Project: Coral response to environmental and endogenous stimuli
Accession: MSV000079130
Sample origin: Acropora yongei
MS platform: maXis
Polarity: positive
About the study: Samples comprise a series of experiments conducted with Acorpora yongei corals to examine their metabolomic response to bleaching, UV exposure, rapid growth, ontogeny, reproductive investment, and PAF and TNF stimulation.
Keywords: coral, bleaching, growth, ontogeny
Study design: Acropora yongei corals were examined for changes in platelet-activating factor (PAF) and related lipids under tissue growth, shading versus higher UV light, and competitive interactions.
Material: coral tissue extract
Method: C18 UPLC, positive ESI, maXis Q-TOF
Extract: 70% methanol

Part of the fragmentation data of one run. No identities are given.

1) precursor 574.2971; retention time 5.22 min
104.1060, 14.26
147.0788, 12.22
184.0731, 100.00
187.0746, 10.19
302.9312, 16.48
305.0617, 11.30
325.8462, 10.93
339.9558, 10.93
358.1018, 9.81
385.1053, 9.63
385.2654, 10.74
402.7084, 13.89
444.0756, 10.55
448.2245, 10.93
449.2785, 10.00
505.2303, 10.55
517.3304, 10.00
519.2015, 10.00

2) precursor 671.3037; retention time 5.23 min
107.9625, 67.10
179.1067, 72.16
211.0857, 79.74
219.1297, 65.84
325.2426, 81.04
338.2806, 70.91
344.1557, 100.00
344.6573, 65.84
347.1854, 60.78
434.7266, 64.55
439.1695, 82.29
462.8822, 65.84
469.8316, 60.78
482.8005, 68.35
500.8065, 78.48
509.2572, 70.91
542.8311, 65.84
669.3126, 68.35

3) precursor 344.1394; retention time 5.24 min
123.0795, 32.91
132.0306, 21.26
143.0542, 18.98
147.0325, 27.59
156.0361, 39.75
159.1177, 29.61
185.0168, 23.79
191.1071, 25.07
192.0474, 25.07
212.9200, 18.48
219.0514, 28.86
228.0583, 100.00
237.0623, 47.09
263.1275, 55.71
267.0964, 23.29
293.0570, 60.01
307.1585, 31.64
311.0697, 25.07

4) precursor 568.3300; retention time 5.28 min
104.1085, 13.81
132.1049, 23.38
139.0737, 5.78
193.1630, 5.61
306.1537, 7.59
322.8706, 6.12
331.1029, 23.99
343.1266, 5.61
346.1919, 9.14
358.8509, 5.44
360.1413, 8.11
361.2078, 6.30
370.8474, 6.12
430.2646, 5.52
441.1844, 6.04
442.2452, 100.00
443.2459, 27.34
509.2407, 6.82

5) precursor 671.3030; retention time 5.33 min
106.0686, 87.53
107.0836, 77.81
107.9792, 81.98
115.0749, 94.45
145.0537, 93.08
147.1199, 84.73
215.1788, 87.53
222.1185, 75.01
229.1553, 81.98
269.1367, 79.19
329.9364, 77.81
333.2015, 80.56
365.1828, 80.56
382.0457, 81.98
397.8907, 84.73
509.2791, 100.00
510.2754, 76.39
521.4943, 93.08

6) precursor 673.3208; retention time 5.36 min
105.0689, 21.00
119.0868, 21.00
131.0865, 23.28
133.1034, 19.38
147.1187, 31.49
163.1480, 35.13
169.1008, 19.25
173.1337, 45.21
175.1488, 43.75
213.1653, 24.23
215.1810, 100.00
216.1842, 23.28
229.1943, 58.01
239.1781, 44.14
257.1898, 51.03
275.2003, 25.17
349.2424, 25.17
493.2856, 25.02

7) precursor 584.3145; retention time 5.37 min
104.1087, 51.66
142.0850, 11.52
170.1269, 10.99
179.1017, 11.52
184.0752, 100.00
185.0764, 27.76
215.1039, 10.82
223.0971, 10.82
262.9854, 11.35
313.0968, 12.22
320.1809, 11.69
351.2099, 12.22
375.1186, 12.74
389.2054, 11.17
392.9639, 10.47
532.6746, 12.39
566.3156, 12.22
581.2983, 10.99

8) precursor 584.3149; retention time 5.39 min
104.1074, 13.20
109.0592, 7.50
121.0632, 7.64
125.0020, 12.22
157.0459, 10.42
184.0739, 100.00
189.1379, 9.58
193.1163, 8.47
246.9457, 7.36
259.1553, 8.89
381.1317, 9.03
392.9948, 8.06
414.5027, 8.20
464.9784, 10.00
525.3137, 7.78
549.3187, 8.33
566.3121, 8.33
567.3521, 10.97

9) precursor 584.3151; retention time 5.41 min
95.0852, 11.72
104.1057, 18.30
109.0966, 10.43
133.1030, 9.15
184.0748, 100.00
229.1641, 11.24
235.1314, 9.15
265.1129, 10.11
277.1848, 9.31
303.0800, 9.63
320.8930, 10.91
321.9420, 9.15
355.1738, 12.36
385.8708, 9.95
394.8355, 9.15
415.4148, 10.60
443.4380, 12.20
566.3335, 10.91

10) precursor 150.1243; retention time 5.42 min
91.0556, 6.40
93.0682, 4.43
94.0615, 2.95
104.0533, 3.33
105.0728, 3.44
106.0652, 6.50
107.0743, 3.11
108.1013, 2.90
116.9365, 5.19
117.0713, 5.14
120.0821, 20.65
121.0911, 6.07
122.0222, 2.95
122.0991, 3.11
134.0982, 54.69
135.1053, 100.00
136.1081, 15.14
148.1116, 3.66

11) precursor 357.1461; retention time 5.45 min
131.0006, 15.87
140.9865, 14.56
147.0315, 21.22
156.0358, 100.00
158.9953, 15.81
191.0343, 17.36
194.0971, 23.21
195.1035, 21.84
219.0533, 13.26
228.0579, 62.16
237.0613, 16.86
275.1236, 37.08
276.1323, 88.62
279.0350, 19.67
293.0533, 65.14
311.0664, 21.53
313.1507, 14.00
315.1623, 23.65

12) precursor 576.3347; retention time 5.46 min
104.1082, 83.13
105.1134, 32.55
123.0794, 33.15
132.1020, 86.05
171.0987, 28.50
184.0765, 86.63
233.2278, 33.15
269.9497, 37.80
305.1308, 36.05
316.1052, 37.20
316.1724, 29.07
316.8841, 33.15
344.0847, 30.23
357.1679, 50.58
374.1971, 29.65
449.2414, 29.07
560.3566, 100.00
561.3564, 37.20

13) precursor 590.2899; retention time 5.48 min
104.1064, 6.68
106.0502, 6.63
132.1015, 6.68
175.1487, 15.01
176.1517, 5.61
177.1600, 5.56
184.0726, 9.83
271.2050, 7.59
289.2175, 16.94
331.2663, 19.56
332.2657, 7.59
349.2712, 18.12
387.2927, 15.28
405.2977, 100.00
406.3034, 29.88
418.2967, 12.83
467.1900, 12.08
468.2567, 41.63

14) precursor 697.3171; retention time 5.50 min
104.1052, 19.80
123.0796, 18.15
171.0209, 18.15
184.0708, 18.15
193.0556, 25.73
259.1299, 21.78
288.9248, 21.12
304.0476, 17.82
314.1520, 19.14
326.2199, 18.48
351.1821, 19.47
360.8714, 24.10
401.2800, 19.14
444.1763, 18.15
451.2633, 22.44
535.1805, 21.12
589.6719, 18.48
695.3248, 100.00

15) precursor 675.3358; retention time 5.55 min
119.0857, 48.12
121.1013, 39.60
145.0511, 25.32
150.1355, 21.30
163.0632, 33.84
163.1140, 59.67
173.1312, 36.60
175.1490, 46.36
185.1360, 60.89
189.1277, 33.59
231.2109, 24.32
241.1969, 57.13
242.1984, 41.85
259.2078, 100.00
260.2133, 24.32
277.2047, 24.56
283.1507, 27.32
351.2555, 70.65

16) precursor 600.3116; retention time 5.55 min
138.0665, 11.00
158.9697, 10.85
181.0831, 8.65
184.0745, 100.00
185.0846, 8.50
249.1869, 9.68
276.0660, 9.68
293.8522, 9.39
299.1170, 17.59
301.1394, 8.94
313.1367, 11.00
337.1287, 9.97
357.1531, 9.09
476.2492, 12.32
478.5597, 9.53
528.3239, 10.12
534.7750, 8.50
535.2767, 9.39

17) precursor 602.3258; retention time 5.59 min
104.1067, 44.09
132.0993, 14.48
174.9522, 13.37
176.9771, 14.26
184.0732, 75.29
258.0448, 12.92
312.1271, 15.37
337.8975, 14.26
387.2834, 14.03
393.1922, 13.13
395.2010, 19.15
413.8952, 13.59
454.3969, 13.13
475.2350, 12.47
476.2390, 18.04
582.4019, 100.00
583.2664, 16.26
583.4066, 21.61

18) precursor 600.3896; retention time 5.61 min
138.0665, 15.11
151.1149, 14.56
184.0730, 53.56
210.0848, 15.38
247.1333, 16.76
252.1422, 15.38
258.1118, 15.93
267.0345, 17.86
311.1911, 15.11
347.1149, 14.83
392.8763, 16.76
398.2196, 15.38
419.0977, 18.68
514.3376, 17.58
582.4008, 100.00
583.3855, 23.35
583.3954, 24.72
584.4075, 20.87

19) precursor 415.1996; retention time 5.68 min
109.1049, 22.91
119.0867, 100.00
121.1048, 18.88
123.1214, 17.33
129.0564, 18.26
135.0802, 28.17
147.0786, 17.65
163.0732, 21.36
189.0151, 18.88
219.0766, 20.43
220.0852, 21.06
221.1523, 18.58
223.1069, 23.54
235.0916, 18.26
251.0910, 21.06
309.9190, 18.58
395.2744, 17.96
400.9167, 17.96

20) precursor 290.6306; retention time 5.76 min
105.1093, 31.35
112.9917, 58.69
118.9224, 31.84
119.0823, 32.84
162.9449, 73.14
164.0225, 30.83
180.0961, 31.35
181.0277, 96.53
183.1186, 33.84
184.0724, 100.00
188.0528, 31.84
193.8775, 30.83
198.9683, 55.22
208.0292, 30.83
219.1296, 38.79
223.0950, 31.84
240.1024, 90.04
241.0980, 48.75

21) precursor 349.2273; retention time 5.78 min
105.0705, 66.02
117.0712, 31.40
119.0864, 64.84
121.1026, 33.01
129.0692, 47.46
131.0867, 85.55
133.1022, 62.79
145.1015, 100.00
147.1176, 60.06
155.0879, 34.59
159.1174, 88.87
161.1326, 33.57
169.1018, 38.94
171.1167, 38.94
173.1343, 53.27
213.1661, 32.57
215.1813, 85.55
229.1972, 37.92

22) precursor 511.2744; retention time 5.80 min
91.0536, 37.28
131.0862, 57.67
133.1014, 77.83
134.1038, 31.49
135.1153, 33.01
145.1031, 69.29
149.1334, 57.18
161.1321, 64.50
173.1328, 35.25
175.1113, 37.79
175.1456, 39.31
199.1489, 38.28
203.1395, 39.79
213.1649, 40.31
215.1803, 35.01
229.1972, 39.04
241.1939, 100.00
259.2094, 65.23

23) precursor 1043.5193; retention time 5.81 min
280.1352, 6.77
343.1926, 5.37
351.2560, 5.37
377.1950, 5.60
451.2297, 5.60
530.7746, 6.30
532.2742, 6.65
533.2749, 68.60
533.7911, 6.77
534.2780, 21.47
535.2871, 100.00
536.2999, 9.22
537.2646, 5.95
573.3079, 5.60
631.2349, 5.83
687.3552, 5.95
831.5987, 5.60
951.4241, 5.83

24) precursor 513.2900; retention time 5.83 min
105.0718, 44.65
131.0856, 30.91
133.1056, 35.67
135.1166, 28.10
145.1023, 30.05
147.1189, 33.98
149.1342, 56.20
159.1188, 43.26
161.1022, 30.62
161.1314, 100.00
171.1197, 37.08
175.1469, 40.72
213.1662, 33.98
217.1945, 29.22
241.1974, 31.47
259.2091, 35.11
277.2151, 26.12
511.2885, 25.85

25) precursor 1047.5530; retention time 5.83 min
137.1352, 10.75
238.1471, 10.75
337.2020, 11.55
351.2133, 8.56
367.1667, 8.17
387.2327, 7.37
402.1455, 9.76
533.2732, 19.13
534.2776, 9.36
535.2870, 100.00
536.2910, 38.45
536.3643, 9.56
537.3234, 8.76
565.3160, 10.75
777.1945, 6.97
879.5599, 7.77
1045.5193, 9.36
1047.5537, 7.17

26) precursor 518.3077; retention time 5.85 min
104.1077, 38.57
123.1193, 7.81
125.0052, 20.96
184.0740, 100.00
184.1166, 6.58
185.0791, 11.60
225.0852, 7.14
235.1416, 7.47
259.1191, 7.36
281.2085, 6.35
286.1592, 6.35
289.1295, 6.24
302.1003, 6.91
335.2429, 7.03
382.0338, 6.35
386.4732, 7.03
430.0507, 8.92
457.2346, 10.03

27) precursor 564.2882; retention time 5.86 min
104.1095, 33.45
105.1084, 18.54
122.0374, 23.51
129.0542, 21.85
146.9822, 34.45
179.0375, 19.53
179.0668, 19.87
183.1161, 25.17
247.1507, 22.52
249.1649, 18.87
309.2435, 18.87
335.2131, 20.86
359.2587, 20.20
360.2628, 24.50
419.1795, 19.20
446.8645, 21.19
505.2334, 100.00
506.2437, 24.17

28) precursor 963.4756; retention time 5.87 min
277.9211, 70.33
327.0508, 53.11
353.1891, 64.05
386.0979, 92.20
418.2675, 79.70
447.8918, 98.43
516.3306, 68.76
535.2763, 67.19
575.3491, 71.90
635.2360, 54.68
729.6864, 70.33
769.7890, 62.48
800.7670, 100.00
826.8648, 53.11
850.2213, 78.13
850.8888, 73.41
881.9521, 67.19
916.1246, 70.33

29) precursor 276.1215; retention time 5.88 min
93.0681, 20.24
97.0285, 33.42
98.9753, 44.58
119.0854, 50.73
131.0033, 100.00
142.0659, 26.10
145.0992, 26.68
147.0341, 50.73
149.0126, 32.84
156.0365, 87.99
157.0390, 21.41
177.0037, 25.81
180.0804, 20.83
184.0735, 29.91
191.0255, 63.92
195.1078, 21.12
231.9444, 22.29
233.0273, 20.53

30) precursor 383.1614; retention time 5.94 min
110.9756, 14.69
121.0655, 15.08
126.0270, 14.28
147.0332, 25.81
156.0374, 49.19
182.0298, 15.67
184.1043, 17.86
219.0492, 21.83
221.0342, 15.67
221.1187, 48.80
228.0570, 26.98
237.0703, 21.63
257.8820, 14.49
275.0408, 19.45
293.0511, 21.42
302.1471, 100.00
321.0482, 18.05
367.1909, 27.98

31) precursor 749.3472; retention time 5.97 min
220.9365, 80.00
221.0193, 80.00
235.0766, 100.00
372.2368, 63.08
373.1935, 72.32
423.2599, 64.63
432.8741, 70.79
462.3390, 70.79
483.5271, 69.27
495.2066, 75.43
532.0863, 70.79
545.8961, 67.68
613.3281, 75.43
616.0220, 84.63
635.2207, 69.27
685.3630, 75.43
701.9256, 69.27
746.3920, 70.79

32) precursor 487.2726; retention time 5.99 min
104.1088, 100.00
132.1037, 63.47
152.1195, 55.78
174.9337, 50.00
187.0580, 48.10
188.0364, 62.50
219.2121, 59.63
229.9630, 53.84
235.0916, 53.84
247.1645, 69.25
265.1386, 50.00
274.8866, 50.97
296.9441, 52.87
312.8971, 53.84
338.8737, 81.75
391.1622, 50.97
399.2527, 49.03
429.2995, 51.94

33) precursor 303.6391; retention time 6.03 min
91.0534, 15.41
97.9701, 14.32
104.1071, 54.44
105.0701, 14.97
112.9912, 25.59
124.9992, 26.90
130.0784, 15.19
131.0198, 18.01
162.9483, 48.36
167.0469, 19.31
181.0277, 21.69
184.0761, 100.00
210.9714, 28.64
212.2402, 15.41
213.2501, 16.70
225.0678, 14.54
240.0997, 49.90
263.9113, 27.34

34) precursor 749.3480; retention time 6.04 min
104.1021, 83.12
224.1134, 67.52
233.9494, 71.40
266.0605, 100.00
270.9749, 55.83
299.1472, 58.44
348.1399, 74.01
357.2179, 74.01
379.2390, 59.74
405.2931, 100.00
471.2401, 67.52
504.2161, 59.74
512.2244, 59.74
545.7994, 66.24
547.2184, 54.55
567.3162, 59.74
618.7230, 55.83
656.3099, 67.52

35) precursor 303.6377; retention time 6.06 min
91.0583, 31.81
95.0854, 47.90
104.1059, 24.13
137.1307, 37.16
147.1201, 22.61
181.0266, 36.01
183.1084, 24.90
184.0683, 30.64
185.1289, 23.75
189.0918, 24.13
191.0756, 23.38
192.9619, 23.38
209.0470, 23.75
212.2378, 100.00
227.1845, 22.99
241.1172, 23.38
241.2316, 22.22
260.1051, 27.59

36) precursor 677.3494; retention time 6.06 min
121.1029, 100.00
124.0820, 92.07
279.0739, 95.26
293.1710, 100.00
303.2019, 84.15
331.2177, 74.59
334.1725, 74.59
346.1969, 93.63
363.1780, 92.07
432.2582, 76.18
437.1752, 79.37
542.3133, 77.78
581.2363, 82.52
590.3060, 82.52
590.3543, 96.81
604.3331, 95.26
631.9758, 92.07
636.0397, 85.70

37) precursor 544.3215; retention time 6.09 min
104.1079, 29.83
123.0795, 6.74
155.1091, 5.77
163.1546, 5.77
166.0631, 5.49
171.1040, 5.68
184.0742, 100.00
185.0777, 14.34
185.1982, 7.03
186.0876, 5.49
191.0696, 6.64
235.1710, 5.58
277.1383, 7.22
289.1496, 6.74
320.0842, 5.97
369.1902, 5.49
390.0807, 6.35
527.3387, 5.39

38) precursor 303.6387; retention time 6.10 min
105.0787, 29.32
112.9893, 78.66
120.9339, 29.32
125.0001, 55.13
136.9303, 38.23
154.9461, 30.66
158.0800, 30.66
159.0598, 37.33
167.0510, 31.10
168.0407, 32.01
184.0760, 93.31
186.0087, 39.11
208.0070, 43.55
212.2379, 45.34
219.0764, 30.22
236.9819, 30.66
240.1022, 100.00
256.1808, 32.89

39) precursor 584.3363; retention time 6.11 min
104.1075, 12.45
124.0794, 12.05
135.0038, 10.85
167.1030, 12.25
171.0362, 11.85
197.0436, 20.48
205.0914, 11.65
305.1133, 11.24
367.1941, 27.91
423.1282, 11.24
423.2141, 11.44
441.1607, 12.25
463.2886, 11.04
481.2589, 28.32
525.2798, 100.00
526.2915, 49.80
527.2867, 19.08
567.3325, 12.25

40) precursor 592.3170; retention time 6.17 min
107.0815, 20.54
136.0490, 18.86
146.9817, 100.00
161.9647, 17.85
189.0395, 18.18
203.1896, 19.53
207.9999, 32.32
234.9149, 18.86
370.9287, 20.87
373.2173, 25.24
387.2916, 37.38
388.2893, 20.54
467.2947, 18.18
531.2466, 23.23
532.3273, 20.87
533.2628, 66.99
534.2681, 65.67
590.2857, 22.22

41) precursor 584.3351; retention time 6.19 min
119.0505, 6.26
129.0542, 6.62
133.1053, 7.33
184.0760, 6.62
255.1534, 6.26
293.9546, 8.75
373.1587, 6.50
383.2132, 6.26
413.1303, 6.38
417.0593, 6.50
420.1824, 6.62
426.8416, 8.75
439.6536, 6.26
481.2525, 12.29
525.2805, 100.00
526.2844, 35.35
527.2823, 7.80
544.4368, 6.62

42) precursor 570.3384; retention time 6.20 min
104.1071, 18.62
106.0511, 7.28
119.0896, 7.64
125.0047, 8.00
133.1038, 7.64
146.9863, 9.19
163.1115, 7.40
173.0202, 8.47
184.0743, 100.00
185.0779, 14.20
240.0888, 7.04
335.1803, 7.87
363.2861, 9.07
379.2459, 7.04
385.2748, 8.95
401.3053, 7.16
484.7223, 8.36
552.3399, 14.44

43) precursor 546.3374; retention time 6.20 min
139.0716, 9.39
145.1039, 8.76
155.0249, 11.30
182.0995, 8.44
184.0734, 100.00
185.0780, 8.92
226.9941, 9.39
237.1410, 8.92
241.9580, 10.03
263.1238, 7.96
271.2365, 8.44
376.2885, 8.12
400.2708, 9.23
438.8903, 9.08
442.2111, 8.44
451.3264, 8.92
491.2816, 9.55
506.3509, 10.51

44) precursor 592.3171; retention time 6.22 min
104.1051, 35.84
207.9971, 13.61
209.0003, 12.70
222.1210, 12.47
276.9088, 12.47
277.1116, 13.15
321.1887, 14.73
327.1654, 13.15
387.1968, 13.15
387.2905, 33.33
425.1941, 15.65
505.2741, 12.70
507.2565, 34.01
531.2329, 14.28
533.2598, 100.00
534.2710, 32.42
535.2711, 20.63
536.2620, 19.04

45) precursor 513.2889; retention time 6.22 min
107.9666, 86.99
110.9712, 64.91
161.1424, 84.37
177.1252, 66.24
181.0883, 68.80
209.0866, 100.00
242.1590, 92.16
257.1885, 79.20
265.1451, 88.27
280.1479, 63.63
297.0915, 63.63
313.1470, 66.24
316.0591, 84.37
327.2230, 64.91
347.1333, 89.60
370.1657, 75.31
374.8595, 74.03
511.2188, 68.80

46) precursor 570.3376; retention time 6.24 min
98.9902, 8.47
104.1069, 60.45
105.1114, 9.11
165.1229, 8.22
175.1522, 8.60
184.0740, 100.00
185.0764, 9.50
185.1386, 8.47
201.1661, 8.09
224.1068, 8.34
258.1080, 10.14
260.0562, 14.25
367.9599, 9.50
387.2903, 22.85
441.8133, 8.98
442.2275, 15.01
509.2574, 8.86
554.3394, 8.22

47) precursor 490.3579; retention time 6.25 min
104.1081, 71.01
121.1047, 19.17
132.1022, 100.00
133.1052, 41.72
157.0982, 19.55
175.1549, 24.81
178.1132, 19.55
206.9855, 25.19
208.0807, 23.31
214.0772, 27.81
220.9392, 20.67
227.1079, 24.43
264.1868, 21.43
275.1672, 21.43
295.1874, 25.19
347.2632, 21.43
393.0380, 19.93
422.1833, 22.17

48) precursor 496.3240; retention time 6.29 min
104.1053, 30.08
109.1028, 9.73
125.0023, 9.43
133.0937, 8.83
137.1326, 9.28
184.0760, 100.00
196.0031, 9.43
236.1505, 99.12
237.1571, 18.26
241.0083, 8.98
243.2907, 9.73
263.2011, 8.83
313.2738, 9.58
368.3455, 9.13
405.2878, 10.18
409.2639, 10.18
478.3181, 12.88
480.3689, 25.90

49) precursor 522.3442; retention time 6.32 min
144.1011, 18.51
184.0750, 100.00
185.0751, 33.45
186.0822, 17.21
192.0860, 17.53
193.1218, 16.88
227.1080, 19.15
233.1033, 16.88
236.1497, 16.88
237.1098, 17.86
244.1888, 19.80
279.1896, 21.42
379.1528, 20.46
395.2389, 20.13
405.1599, 19.15
412.1963, 18.18
478.2488, 18.18
519.3643, 23.05

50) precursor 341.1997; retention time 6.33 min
121.1058, 74.37
122.0990, 74.37
127.1083, 79.49
131.0869, 79.49
134.0991, 100.00
145.1015, 74.37
148.1111, 73.10
156.0450, 71.78
156.0972, 89.75
159.0801, 74.37
167.0080, 71.78
200.1598, 73.10
250.0862, 85.89
262.1885, 73.10
302.1729, 70.51
324.2493, 76.90
325.2392, 73.10
327.1945, 82.03

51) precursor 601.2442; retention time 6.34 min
104.1059, 76.71
137.0209, 79.43
140.1485, 82.16
155.0249, 76.71
183.0649, 75.30
209.1127, 82.16
270.9885, 79.43
277.0092, 79.43
302.1487, 83.57
302.9934, 80.80
357.1419, 83.57
363.2568, 82.16
373.2394, 75.30
385.1988, 80.80
393.2563, 75.30
496.1280, 100.00
507.2233, 87.65
527.2678, 80.80

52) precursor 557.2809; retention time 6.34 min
95.0848, 15.38
107.9729, 6.97
111.1202, 6.86
123.1169, 12.72
127.0365, 7.41
151.1539, 8.07
152.1491, 7.75
155.0150, 7.30
156.0649, 7.75
165.1691, 11.83
193.0914, 7.75
239.2369, 52.78
240.2404, 10.51
257.2507, 17.92
313.2743, 100.00
314.2744, 27.88
331.2814, 11.18
339.1675, 11.72

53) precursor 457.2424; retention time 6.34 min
109.1029, 15.82
121.0654, 13.09
149.0353, 17.72
161.0971, 14.34
176.9921, 48.54
187.9929, 17.72
210.0952, 15.61
246.8957, 14.56
260.7790, 13.71
261.1661, 13.09
331.1548, 100.00
332.1574, 18.57
375.0256, 14.98
389.6643, 15.82
417.2351, 51.90
451.2292, 22.16
455.2032, 14.98
457.2449, 13.50

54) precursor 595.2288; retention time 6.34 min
91.0555, 31.85
203.1157, 28.75
207.1346, 24.78
264.9717, 40.25
265.9723, 28.32
282.9806, 100.00
305.2423, 24.32
310.1820, 26.09
353.1739, 24.78
357.0185, 60.60
366.1485, 28.32
375.0256, 39.38
434.8471, 28.32
437.7278, 28.32
467.7678, 24.78
473.3150, 25.22
491.2728, 28.32
500.1923, 25.65

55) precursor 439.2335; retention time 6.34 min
98.0993, 2.95
98.9835, 2.90
142.0291, 3.36
155.0118, 4.73
266.2856, 100.00
267.2868, 29.42
284.2949, 23.27
285.3005, 6.95
364.2668, 4.32
365.2646, 2.72

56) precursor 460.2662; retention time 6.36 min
120.9676, 31.27
145.9966, 7.75
164.0083, 6.82
176.9927, 95.17
177.9978, 5.15
195.0045, 10.05
234.0434, 4.40
234.9134, 5.95
267.2973, 5.52
337.2698, 18.98
338.2684, 5.52
346.9596, 4.28
399.2311, 11.66
403.2892, 4.16
417.2388, 100.00
418.2442, 22.33
419.2409, 6.20
420.2261, 5.03

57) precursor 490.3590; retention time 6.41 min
104.1075, 100.00
105.1196, 5.62
127.1127, 4.99
132.1020, 38.71
132.1290, 5.80
177.1227, 5.62
197.0439, 5.71
207.1002, 5.08
220.1119, 5.35
221.2264, 5.26
286.9341, 5.98
297.1501, 5.53
300.9219, 5.80
323.0070, 5.17
327.1657, 5.53
363.2569, 4.89
420.2395, 5.17
431.2896, 5.26

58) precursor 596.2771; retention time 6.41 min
105.0676, 7.87
109.1029, 6.41
120.9659, 18.53
146.9849, 15.30
147.0860, 5.40
173.1302, 7.03
184.0759, 8.18
208.0001, 100.00
209.0004, 7.57
260.0628, 5.33
369.2325, 5.64
389.3040, 33.28
390.3108, 10.35
411.2907, 9.65
439.2281, 5.25
453.2794, 5.40
491.2559, 5.71
509.2632, 10.19

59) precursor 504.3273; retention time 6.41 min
104.1074, 32.28
105.1074, 12.33
146.9846, 21.97
166.0450, 13.00
167.1392, 15.70
184.0815, 17.26
220.0174, 13.23
250.9114, 13.00
327.0938, 13.67
330.9056, 13.00
368.2045, 13.45
410.2271, 13.90
445.2000, 12.56
445.2701, 100.00
445.3596, 14.79
446.2684, 46.85
460.2615, 12.78
487.3636, 12.78

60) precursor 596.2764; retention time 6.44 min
109.1049, 10.83
111.1181, 10.83
137.0977, 11.51
146.9834, 16.25
184.0757, 18.79
189.9818, 15.06
191.1081, 12.35
199.0463, 10.15
207.9965, 100.00
282.9853, 21.15
289.2275, 12.01
295.1568, 10.32
389.3126, 13.54
390.3068, 18.79
411.2887, 10.15
426.2538, 11.00
491.2373, 11.00
549.1135, 11.33
